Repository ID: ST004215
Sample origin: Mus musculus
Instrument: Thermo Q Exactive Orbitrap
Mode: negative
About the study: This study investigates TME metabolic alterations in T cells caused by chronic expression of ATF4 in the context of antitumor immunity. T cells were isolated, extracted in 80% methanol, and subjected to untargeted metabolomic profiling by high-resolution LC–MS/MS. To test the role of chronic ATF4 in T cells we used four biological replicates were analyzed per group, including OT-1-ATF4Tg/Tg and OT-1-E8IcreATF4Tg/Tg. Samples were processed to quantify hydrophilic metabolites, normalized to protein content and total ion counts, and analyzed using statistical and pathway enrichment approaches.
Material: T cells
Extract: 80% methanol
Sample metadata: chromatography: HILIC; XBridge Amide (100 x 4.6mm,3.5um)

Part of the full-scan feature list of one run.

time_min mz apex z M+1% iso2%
8.00 126.039 3.2e4 - - -
8.00 116.202 2.9e4 - - -
8.00 100.040 2.8e4 - - -
8.03 129.014 4.6e4 - - -
8.03 208.074 4.2e4 - - -
8.06 199.097 3.3e4 - - -
8.06 175.072 3.2e4 - - -
8.06 237.061 2.9e4 - - -
8.08 130.047 2.2e5 - - -
8.08 116.076 1.4e5 - - -
8.08 121.034 6.1e4 - - -
8.08 152.065 4.2e4 - - -
8.08 137.996 3.6e4 - - -
8.08 200.129 3.2e4 - - -
8.08 183.041 2.9e4 - - -
8.11 92.035 5.8e5 - - -
8.11 127.997 1.5e5 - - -
8.11 68.014 1.4e5 - - -
8.11 195.077 3.4e4 - - -
8.11 116.929 3.4e4 - - -
8.11 120.994 3.0e4 - - -
8.11 124.002 2.9e4 - - -
8.14 89.002 3.7e5 - - -
8.14 131.066 8.2e4 - - -
8.14 130.066 5.2e4 - - -
8.14 215.056 3.4e4 - - -
8.14 129.073 2.9e4 - - -
8.14 127.885 2.9e4 - - -
8.14 219.087 2.7e4 - - -
8.17 308.099 1.0e5 - - -
8.17 248.973 7.8e4 - - -
8.17 202.108 3.6e4 - - -
8.17 88.980 3.2e4 - - -
8.19 76.012 5.1e4 - - -
8.19 136.007 3.3e4 - - -
8.22 116.067 1.4e5 - - -
8.22 176.093 9.7e4 - - -
8.22 69.009 4.4e4 - - -
8.22 163.015 3.9e4 - - -
8.22 215.140 3.5e4 - - -
8.22 113.061 3.4e4 - - -
8.22 152.043 3.3e4 - - -
8.25 130.083 5.0e5 - - -
8.25 110.036 3.2e4 - - -
8.25 128.056 2.9e4 - - -
8.28 73.030 4.9e5 - - -
8.28 217.030 2.7e5 - - -
8.28 89.018 1.2e5 - - -
8.28 131.066 8.0e4 - - -
8.28 284.267 4.0e4 - - -
8.28 176.039 2.8e4 - - -
8.30 223.020 1.2e5 - - -
8.30 131.111 4.1e4 - - -
8.30 311.024 3.9e4 - - -
8.30 155.071 2.8e4 - - -
8.33 111.009 3.2e4 - - -
8.36 98.967 5.0e5 - - -
8.36 108.902 4.9e5 - - -
8.36 89.002 3.4e5 - - -
8.36 92.928 3.3e5 - - -
8.36 130.047 2.4e5 - - -
8.36 187.042 2.0e5 - - -
8.36 94.925 1.9e5 - - -
8.36 218.103 8.9e4 - - -
8.36 131.076 8.6e4 - - -
8.36 189.067 4.6e4 - - -
8.36 188.035 3.0e4 - - -
8.39 130.083 5.4e5 - - -
8.39 129.051 1.1e5 - - -
8.39 187.134 5.9e4 - - -
8.39 89.043 5.2e4 - - -
8.39 132.900 3.7e4 - - -
8.39 234.108 3.7e4 - - -
8.39 319.130 3.6e4 - - -
8.42 89.035 1.7e5 - - -
8.42 128.052 4.6e4 - - -
8.42 94.972 4.0e4 - - -
8.42 173.118 3.3e4 - - -
8.44 169.098 4.4e4 - - -
8.44 108.045 2.9e4 - - -
8.47 287.052 2.1e5 - - -
8.47 124.001 9.2e4 - - -
8.47 87.045 6.9e4 - - -
8.47 101.061 4.3e4 - - -
8.47 132.067 3.4e4 - - -
8.50 195.114 5.7e4 - - -
8.50 304.071 4.6e4 - - -
8.50 124.051 3.2e4 - - -
8.53 130.051 5.4e5 - - -
8.53 180.067 3.7e5 - - -
8.53 85.030 2.4e5 - - -
8.53 305.045 5.8e4 - - -
8.53 156.030 4.3e4 - - -
8.53 89.043 4.2e4 - - -
8.53 123.020 3.7e4 - - -
8.53 400.062 3.3e4 - - -
8.53 184.062 3.1e4 - - -
8.56 188.093 1.6e5 - - -
8.56 79.957 9.5e4 - - -
8.56 119.031 5.3e4 - - -
